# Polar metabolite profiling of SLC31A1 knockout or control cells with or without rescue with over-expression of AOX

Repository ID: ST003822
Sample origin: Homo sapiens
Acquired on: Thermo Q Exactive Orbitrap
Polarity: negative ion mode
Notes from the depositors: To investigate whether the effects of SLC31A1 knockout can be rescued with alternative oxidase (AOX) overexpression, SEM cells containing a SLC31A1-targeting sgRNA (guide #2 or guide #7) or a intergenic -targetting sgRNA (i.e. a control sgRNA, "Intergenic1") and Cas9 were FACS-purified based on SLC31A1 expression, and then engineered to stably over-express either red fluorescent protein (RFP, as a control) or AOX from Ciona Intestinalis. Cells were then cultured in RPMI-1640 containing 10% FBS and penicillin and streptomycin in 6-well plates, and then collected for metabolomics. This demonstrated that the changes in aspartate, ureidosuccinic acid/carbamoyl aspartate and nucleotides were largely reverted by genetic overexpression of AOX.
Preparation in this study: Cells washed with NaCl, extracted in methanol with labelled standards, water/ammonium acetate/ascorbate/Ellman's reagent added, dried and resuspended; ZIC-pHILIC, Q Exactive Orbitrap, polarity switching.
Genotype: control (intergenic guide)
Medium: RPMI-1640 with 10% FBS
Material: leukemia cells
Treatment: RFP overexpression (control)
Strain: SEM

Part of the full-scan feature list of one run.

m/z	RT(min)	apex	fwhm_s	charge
91.638	17.96	1.9e5	25	-
82.087	17.96	1.6e5	9	-
285.990	17.96	1.4e5	6	-
83.726	17.96	1.3e5	13	-
655.292	17.96	1.2e5	6	-
641.779	17.96	1.0e5	11	-
334.949	17.96	9.2e4	9	-
732.429	17.98	3.7e5	6	-
257.922	17.98	2.2e5	11	-
115.004	17.98	1.6e5	9	-
76.200	17.98	1.6e5	6	-
310.954	17.98	1.5e5	25	-
199.955	17.98	1.5e5	7	-
354.893	17.98	1.4e5	10	-
222.927	17.98	1.3e5	5	-
93.861	17.98	9.9e4	9	-
328.892	17.98	9.8e4	4	-
634.300	17.98	9.3e4	6	-
509.842	17.98	7.1e4	6	-
401.089	18.00	9.2e4	6	-
206.950	18.01	1.1e6	35	-
162.905	18.01	2.6e5	22	-
228.839	18.01	2.3e5	12	-
270.962	18.01	1.6e5	16	-
687.285	18.01	1.3e5	5	-
294.769	18.01	1.1e5	12	-
587.852	18.01	1.0e5	10	-
434.857	18.01	1.0e5	13	-
376.885	18.01	8.8e4	6	-
230.927	18.01	8.5e4	4	-
690.280	18.01	8.1e4	6	-
305.920	18.01	7.9e4	12	-
555.826	18.02	9.5e4	9	-
138.999	18.03	1.7e5	35	-
122.931	18.03	1.2e5	22	-
352.946	18.03	8.3e4	5	-
228.913	18.05	1.7e5	12	-
268.895	18.05	8.4e4	6	-
96.988	18.05	1.5e6	40	-
127.004	18.05	3.6e5	4	-
297.915	18.05	2.4e5	28	-
229.022	18.05	1.8e5	11	-
360.895	18.05	1.7e5	24	-
402.373	18.05	1.5e5	12	-
540.820	18.05	1.0e5	7	-
612.309	18.05	8.0e4	3	-
124.002	18.08	5.9e5	22	-
124.972	18.08	3.2e5	31	-
386.882	18.08	1.9e5	4	-
188.948	18.08	1.9e5	13	-
84.991	18.08	1.3e5	16	-
101.989	18.08	1.2e5	21	-
123.003	18.08	1.2e5	7	-
295.040	18.08	9.5e4	11	-
285.006	18.08	8.2e4	7	-
412.887	18.10	7.9e4	10	-
228.917	18.10	1.7e5	12	-
266.929	18.10	1.7e5	21	-
205.974	18.10	1.1e5	10	-
134.047	18.10	9.7e4	6	-
188.871	18.10	7.4e4	7	-
688.769	18.13	1.4e5	3	-
122.025	18.13	1.1e5	9	-
268.974	18.13	9.4e4	6	-
161.952	18.13	7.3e4	6	-
641.286	18.15	7.6e4	7	-
726.752	18.15	4.5e5	13	1
746.748	18.15	4.1e5	12	-
673.770	18.15	3.7e5	12	1
799.732	18.15	2.8e5	12	-
852.716	18.15	2.4e5	9	-
342.884	18.15	2.3e5	4	-
163.016	18.15	1.8e5	6	-
885.701	18.15	1.7e5	9	-
306.922	18.15	1.4e5	18	-
248.974	18.15	1.2e5	6	-
199.955	18.15	8.0e4	6	-
737.421	18.15	7.5e4	6	-
334.949	18.15	7.3e4	6	-
123.004	18.15	7.3e4	13	-
567.802	18.17	3.4e5	10	1
587.799	18.17	2.3e5	10	1
461.838	18.17	1.7e5	12	-
621.289	18.17	8.7e4	7	2
693.767	18.18	4.9e5	7	-
640.783	18.18	4.5e5	10	-
946.672	18.18	4.2e5	12	-
668.766	18.18	3.4e5	11	-
832.715	18.18	3.1e5	10	-
779.736	18.18	2.6e5	12	-
122.963	18.18	1.7e5	7	-
188.929	18.18	1.7e5	4	-
162.971	18.18	1.6e5	6	-
229.966	18.18	1.2e5	4	-
376.372	18.18	1.0e5	9	-
246.981	18.18	7.4e4	12	-
662.778	18.18	7.3e4	9	-
408.856	18.20	1.4e6	12	1
620.786	18.20	4.0e5	11	1
409.358	18.20	1.5e5	9	-
356.874	18.20	1.4e5	12	-
674.272	18.20	7.7e4	6	-
787.722	18.20	2.4e5	7	-
98.025	18.20	1.6e5	12	-
938.681	18.20	1.5e5	6	-
774.733	18.20	1.3e5	13	-
905.697	18.20	1.2e5	6	-
735.741	18.20	1.1e5	9	-
87.045	18.20	1.1e5	12	-
808.064	18.20	9.8e4	7	-
880.698	18.20	9.1e4	9	-
376.870	18.22	1.1e5	15	-
840.707	18.23	7.5e5	12	1
356.375	18.23	1.7e5	7	-
648.770	18.23	1.6e5	11	1
924.685	18.23	1.2e5	10	-
538.837	18.23	9.1e4	12	-
913.684	18.23	8.8e4	6	-
366.971	18.23	7.1e4	3	-
359.872	18.24	7.1e4	15	-
355.874	18.25	1.7e6	12	-
628.774	18.25	1.4e6	12	1
375.870	18.25	1.3e6	12	-
562.801	18.25	1.1e6	12	1
734.739	18.25	7.2e5	12	-
681.757	18.25	2.8e5	7	1
754.737	18.25	2.8e5	9	1
392.881	18.25	2.7e5	12	-
701.754	18.25	2.4e5	7	-
325.926	18.25	2.0e5	12	-
962.646	18.25	1.8e5	10	-
595.786	18.25	1.8e5	9	-
415.859	18.25	1.8e5	12	-
575.789	18.25	1.8e5	8	1
364.860	18.25	1.3e5	11	-
795.708	18.25	1.3e5	6	-
163.016	18.25	1.2e5	9	-
500.825	18.25	1.2e5	13	-
383.857	18.27	3.4e5	12	1
432.874	18.27	2.1e5	13	-
689.744	18.27	1.5e5	10	1
498.846	18.27	1.4e5	12	-
603.773	18.27	1.2e5	10	1
481.831	18.27	9.7e4	12	-
417.344	18.27	9.1e4	6	-
378.866	18.27	8.4e4	12	-
95.986	18.28	8.6e5	7	-
284.899	18.28	5.9e5	19	-
578.775	18.28	4.6e5	15	-
750.715	18.28	4.0e5	12	-
856.681	18.28	3.8e5	13	-
309.894	18.28	3.1e5	14	-
288.896	18.28	2.2e5	10	-
762.724	18.28	2.0e5	7	-
469.824	18.28	1.9e5	7	-
709.740	18.28	1.7e5	7	-
448.847	18.28	8.6e4	15	-
815.704	18.28	7.5e4	7	-
312.876	18.29	4.1e5	20	-
326.909	18.29	2.9e5	18	-
293.899	18.29	1.1e5	16	-
656.757	18.29	1.0e5	12	2
472.809	18.30	9.9e5	21	1
206.912	18.30	7.3e5	27	-
363.861	18.30	5.7e5	13	-
644.748	18.30	5.5e5	15	1
302.891	18.30	2.0e5	24	-
184.930	18.30	1.8e5	30	-
684.742	18.30	1.7e5	13	-
636.760	18.30	1.5e5	11	1
312.894	18.30	9.0e4	16	-
538.780	18.32	6.8e5	16	1
311.881	18.32	2.2e5	18	-
219.961	18.32	1.4e5	23	-
246.910	18.32	1.4e5	24	-
583.777	18.32	9.4e4	15	1
611.763	18.32	7.8e4	39	-
786.684	18.32	7.4e4	9	-
391.842	18.34	1.6e5	24	-
161.958	18.35	4.3e5	27	-
180.932	18.35	4.0e5	29	-
286.917	18.35	3.5e5	25	-
328.850	18.35	3.5e5	23	-
424.830	18.35	3.1e5	23	1
285.933	18.35	3.1e5	21	-
368.843	18.35	3.0e5	20	-
269.901	18.35	2.9e5	18	-
660.721	18.35	2.9e5	26	-
872.654	18.35	2.6e5	18	-
371.848	18.35	1.8e5	22	1
652.735	18.35	1.4e5	21	-
540.778	18.35	1.4e5	11	-
477.812	18.35	1.4e5	12	-
203.930	18.35	1.3e5	29	-
697.732	18.35	1.1e5	10	1
978.620	18.35	1.1e5	21	-
778.698	18.35	1.0e5	11	-
112.988	18.35	9.9e4	15	-
514.820	18.35	9.5e4	16	-
672.730	18.35	9.4e4	30	1
